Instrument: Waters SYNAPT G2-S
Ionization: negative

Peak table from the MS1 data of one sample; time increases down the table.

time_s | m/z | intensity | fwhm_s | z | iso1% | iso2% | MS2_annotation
94 | 156.041 | 1.4e3 | 12 | - | - | - |
99 | 383.114 | 7.1e3 | 12 | 1 | 16 | - |
99 | 379.046 | 4.8e3 | 16 | - | - | - |
99 | 219.076 | 1.8e3 | 20 | - | - | - |
99 | 333.042 | 1.6e3 | 20 | - | - | - |
99 | 477.080 | 1.4e3 | 28 | - | - | - |
102 | 181.036 | 1.6e5 | 13 | - | - | - |
102 | 138.031 | 9.1e3 | 13 | - | - | - |
102 | 379.156 | 3.9e3 | 16 | - | - | - |
102 | 283.066 | 2.6e3 | 16 | - | - | - |
102 | 382.096 | 2.0e3 | 25 | - | - | - |
107 | 165.041 | 1.7e5 | 17 | - | - | - |
107 | 197.067 | 2.8e4 | 12 | - | - | - |
107 | 295.091 | 1.2e4 | 13 | - | - | - |
107 | 197.044 | 9.1e3 | 17 | - | - | - |
107 | 108.021 | 5.1e3 | 20 | - | - | - |
107 | 310.112 | 5.0e3 | 17 | - | - | - |
107 | 226.034 | 4.5e3 | 17 | - | - | - |
107 | 147.066 | 2.5e3 | 20 | - | - | - |
107 | 263.021 | 2.1e3 | 24 | - | - | - |
107 | 353.141 | 1.8e3 | 17 | - | - | - |
107 | 111.045 | 1.4e3 | 21 | - | - | - |
107 | 363.052 | 1.3e3 | 20 | - | - | - |
107 | 317.047 | 1.2e3 | 17 | - | - | - |
111 | 227.996 | 3.2e4 | 17 | 1 | 9 | 4 |
111 | 233.011 | 2.4e4 | 20 | - | - | - |
111 | 243.990 | 5.4e3 | 20 | - | - | - |
111 | 301.054 | 3.7e3 | 25 | - | - | - |
111 | 164.071 | 1.8e3 | 24 | - | - | - |
111 | 173.081 | 1.8e3 | 17 | - | - | - |
111 | 141.019 | 1.7e3 | 13 | - | - | - |
111 | 173.045 | 1.4e3 | 13 | - | - | - |
111 | 152.035 | 1.4e3 | 20 | - | - | - |
111 | 108.045 | 1.3e3 | 48 | - | - | - |
111 | 287.038 | 1.3e3 | 20 | - | - | - |
116 | 168.029 | 5.5e4 | 12 | - | - | - |
116 | 278.067 | 1.4e4 | 12 | - | - | - |
116 | 357.077 | 1.1e4 | 24 | - | - | - |
116 | 232.974 | 7.2e3 | 15 | - | - | - |
116 | 234.990 | 6.2e3 | 20 | - | - | - |
116 | 127.040 | 5.0e3 | 24 | - | - | - |
116 | 161.045 | 4.8e3 | 20 | - | - | - |
116 | 131.035 | 3.7e3 | 20 | - | - | - |
116 | 148.040 | 3.1e3 | 15 | - | - | - |
116 | 368.094 | 3.1e3 | 17 | - | - | - |
116 | 124.040 | 2.9e3 | 17 | - | - | - |
116 | 347.130 | 2.5e3 | 20 | - | - | - |
116 | 262.984 | 2.3e3 | 20 | - | - | - |
116 | 277.035 | 2.1e3 | 32 | - | - | - |
116 | 379.060 | 2.0e3 | 37 | - | - | - |
116 | 393.134 | 1.8e3 | 37 | - | - | - |
116 | 249.005 | 1.7e3 | 33 | - | - | - |
116 | 419.149 | 1.6e3 | 29 | - | - | - |
116 | 355.061 | 1.5e3 | 29 | - | - | - |
116 | 333.077 | 1.3e3 | 29 | - | - | - |
116 | 159.066 | 1.2e3 | 20 | - | - | - |
116 | 365.104 | 1.1e3 | 12 | - | - | - |
119 | 242.011 | 4.6e5 | 17 | - | - | - | C9H8NO5S-
119 | 195.051 | 2.4e5 | 17 | - | - | - | C7H7N4O3-
119 | 218.995 | 4.2e4 | 17 | 1 | 7 | - |
119 | 246.990 | 3.2e4 | 12 | - | - | - |
119 | 204.980 | 2.5e4 | 15 | - | - | - |
119 | 377.139 | 1.7e4 | 20 | - | - | - |
119 | 167.034 | 9.7e3 | 17 | - | - | - |
119 | 125.024 | 9.4e3 | 17 | - | - | - |
119 | 258.005 | 8.7e3 | 49 | 1 | 12 | - |
119 | 100.004 | 8.2e3 | 20 | - | - | - |
119 | 137.024 | 8.0e3 | 20 | - | - | - |
119 | 147.032 | 5.6e3 | 33 | - | - | - |
119 | 343.097 | 3.5e3 | 29 | - | - | - |
119 | 246.006 | 3.0e3 | 20 | - | - | - |
119 | 335.040 | 2.2e3 | 20 | - | - | - |
119 | 389.103 | 1.6e3 | 25 | - | - | - |
119 | 391.118 | 1.5e3 | 29 | - | - | - |
119 | 217.107 | 1.5e3 | 20 | - | - | - |
119 | 313.052 | 1.2e3 | 20 | - | - | - |
119 | 443.110 | 1.2e3 | 29 | - | - | - |
123 | 375.124 | 1.8e5 | 15 | 1 | 14 | - |
123 | 194.045 | 7.8e4 | 12 | - | - | - |
123 | 150.055 | 2.6e4 | 15 | - | - | - |
123 | 361.145 | 2.3e4 | 15 | 1 | 19 | - |
123 | 324.068 | 1.5e4 | 17 | - | - | - |
123 | 397.106 | 1.4e4 | 20 | 1 | 19 | - |
123 | 363.160 | 9.9e3 | 15 | - | - | - |
123 | 343.063 | 8.0e3 | 20 | - | - | - |
123 | 211.059 | 7.7e3 | 29 | - | - | - |
123 | 529.111 | 6.2e3 | 12 | - | - | - |
123 | 413.102 | 6.1e3 | 15 | 1 | 22 | - |
123 | 329.083 | 5.7e3 | 40 | - | - | - |
123 | 227.102 | 5.1e3 | 20 | - | - | - |
123 | 341.082 | 5.1e3 | 41 | - | - | - |
123 | 427.117 | 4.6e3 | 12 | 1 | 29 | - |
123 | 315.068 | 3.8e3 | 33 | - | - | - |
123 | 415.117 | 3.5e3 | 20 | - | - | - |
123 | 165.019 | 3.4e3 | 15 | - | - | - |
123 | 359.093 | 3.2e3 | 20 | - | - | - |
123 | 187.060 | 3.1e3 | 17 | - | - | - |
123 | 153.055 | 2.7e3 | 33 | - | - | - |
123 | 429.097 | 2.1e3 | 24 | - | - | - |
123 | 365.045 | 1.7e3 | 37 | - | - | - |
123 | 213.075 | 1.7e3 | 49 | - | - | - |
123 | 387.086 | 1.7e3 | 32 | - | - | - |
123 | 366.078 | 1.7e3 | 20 | - | - | - |
123 | 292.083 | 1.2e3 | 24 | - | - | - |
123 | 565.106 | 1.1e3 | 29 | - | - | - |
123 | 417.134 | 1.0e3 | 45 | - | - | - |
127 | 188.985 | 8.0e5 | 17 | - | - | - | C6H5O5S-
127 | 109.029 | 1.1e5 | 17 | - | - | - |
127 | 121.029 | 5.5e4 | 13 | - | - | - |
127 | 303.014 | 3.9e4 | 17 | - | - | - |
127 | 181.049 | 1.8e4 | 17 | - | - | - |
127 | 305.030 | 8.2e3 | 17 | - | - | - |
127 | 326.084 | 6.2e3 | 25 | - | - | - |
127 | 543.125 | 6.2e3 | 20 | - | - | - |
127 | 285.142 | 5.8e3 | 12 | - | - | - |
127 | 224.054 | 5.7e3 | 20 | - | - | - |
127 | 247.026 | 5.1e3 | 29 | - | - | - |
127 | 417.169 | 4.8e3 | 25 | 1 | 24 | - |
127 | 162.021 | 3.6e3 | 25 | - | - | - |
127 | 209.043 | 3.1e3 | 20 | - | - | - |
127 | 145.049 | 3.1e3 | 17 | - | - | - |
127 | 401.139 | 2.7e3 | 37 | - | - | - |
127 | 119.050 | 2.6e3 | 17 | - | - | - |
127 | 385.108 | 2.5e3 | 25 | - | - | - |
127 | 445.200 | 1.9e3 | 50 | 1 | 25 | - |
127 | 387.123 | 1.4e3 | 32 | - | - | - |
127 | 411.086 | 1.3e3 | 20 | - | - | - |
127 | 447.179 | 1.2e3 | 17 | - | - | - |
127 | 453.095 | 1.2e3 | 34 | - | - | - |
131 | 210.039 | 3.3e5 | 29 | - | - | - |
131 | 166.050 | 1.5e5 | 33 | - | - | - |
131 | 261.005 | 3.3e4 | 17 | - | - | - |
131 | 230.011 | 2.0e4 | 22 | - | - | - |
131 | 359.129 | 1.7e4 | 22 | 1 | 20 | - |
131 | 275.020 | 1.3e4 | 22 | - | - | - |
131 | 276.999 | 7.6e3 | 17 | - | - | - |
131 | 317.030 | 7.6e3 | 22 | - | - | - |
131 | 160.040 | 5.8e3 | 24 | - | - | - |
131 | 201.112 | 5.4e3 | 20 | - | - | - |
131 | 108.022 | 4.9e3 | 29 | - | - | - |
131 | 199.096 | 3.4e3 | 25 | - | - | - |
131 | 163.039 | 3.1e3 | 17 | - | - | - |
131 | 272.020 | 2.9e3 | 25 | - | - | - |
131 | 381.076 | 2.4e3 | 22 | - | - | - |
131 | 337.049 | 2.3e3 | 24 | - | - | - |
131 | 419.185 | 2.2e3 | 49 | - | - | - |
131 | 285.004 | 2.0e3 | 50 | - | - | - |
131 | 339.066 | 1.9e3 | 25 | - | - | - |
131 | 333.115 | 1.7e3 | 25 | - | - | - |
131 | 149.060 | 1.5e3 | 29 | - | - | - |
131 | 455.112 | 1.3e3 | 32 | - | - | - |
131 | 511.099 | 1.1e3 | 20 | - | - | - |
131 | 405.169 | 1.0e3 | 32 | - | - | - |
136 | 369.077 | 4.4e4 | 17 | - | - | - |
136 | 175.060 | 2.3e4 | 33 | - | - | - |
136 | 258.989 | 1.3e4 | 25 | 1 | 11 | - |
136 | 369.023 | 1.0e4 | 24 | - | - | - |
136 | 391.059 | 8.1e3 | 25 | - | - | - |
136 | 259.116 | 3.6e3 | 17 | - | - | - |
136 | 357.114 | 3.4e3 | 32 | - | - | - |
136 | 252.085 | 2.7e3 | 13 | - | - | - |
136 | 288.999 | 2.0e3 | 24 | - | - | - |
136 | 291.051 | 2.0e3 | 22 | - | - | - |
136 | 429.132 | 1.1e3 | 29 | - | - | - |
139 | 203.001 | 3.7e5 | 17 | - | - | - | C7H7O5S-
139 | 218.995 | 6.3e4 | 17 | - | - | - | C7H7O6S-
139 | 371.093 | 4.7e4 | 17 | 1 | 15 | - |
139 | 245.010 | 4.0e4 | 17 | 1 | 9 | - |
139 | 407.113 | 2.7e4 | 20 | - | - | - |
139 | 123.045 | 2.1e4 | 13 | - | - | - |
139 | 403.191 | 1.9e4 | 17 | 1 | 18 | - |
139 | 383.092 | 1.3e4 | 17 | - | - | - |
139 | 377.139 | 1.3e4 | 17 | 1 | 19 | - |
139 | 393.074 | 9.8e3 | 20 | - | - | - |
139 | 270.989 | 7.8e3 | 20 | - | - | - |
139 | 415.154 | 6.7e3 | 29 | - | - | - |
139 | 327.068 | 6.2e3 | 25 | - | - | - |
139 | 399.123 | 5.1e3 | 17 | 1 | 17 | - |
139 | 179.033 | 4.1e3 | 29 | - | - | - |
139 | 383.038 | 3.5e3 | 15 | - | - | - |
139 | 401.103 | 3.2e3 | 33 | - | - | - |
139 | 355.098 | 3.1e3 | 20 | - | - | - |
139 | 161.023 | 3.0e3 | 17 | - | - | - |
139 | 135.045 | 3.0e3 | 17 | - | - | - |
139 | 405.075 | 2.8e3 | 25 | - | - | - |
139 | 399.086 | 2.5e3 | 32 | - | - | - |
139 | 191.033 | 2.4e3 | 37 | - | - | - |
139 | 195.065 | 2.2e3 | 24 | - | - | - |
139 | 179.070 | 2.1e3 | 37 | - | - | - |
139 | 249.095 | 2.1e3 | 17 | - | - | - |
139 | 443.184 | 2.0e3 | 32 | - | - | - |
139 | 320.112 | 1.6e3 | 29 | - | - | - |
139 | 315.013 | 1.4e3 | 32 | - | - | - |
144 | 263.101 | 1.7e6 | 12 | - | - | - | Phenylacetylglutamine, C13H16N2O4 [M-H]-
144 | 178.050 | 9.9e5 | 12 | 1 | 8 | - |
144 | 145.061 | 4.4e5 | 12 | - | - | - |
144 | 338.083 | 4.0e4 | 20 | - | - | - |
144 | 289.035 | 3.0e4 | 15 | - | - | - |
144 | 250.070 | 1.6e4 | 20 | - | - | - |
144 | 399.159 | 1.4e4 | 12 | - | - | - |
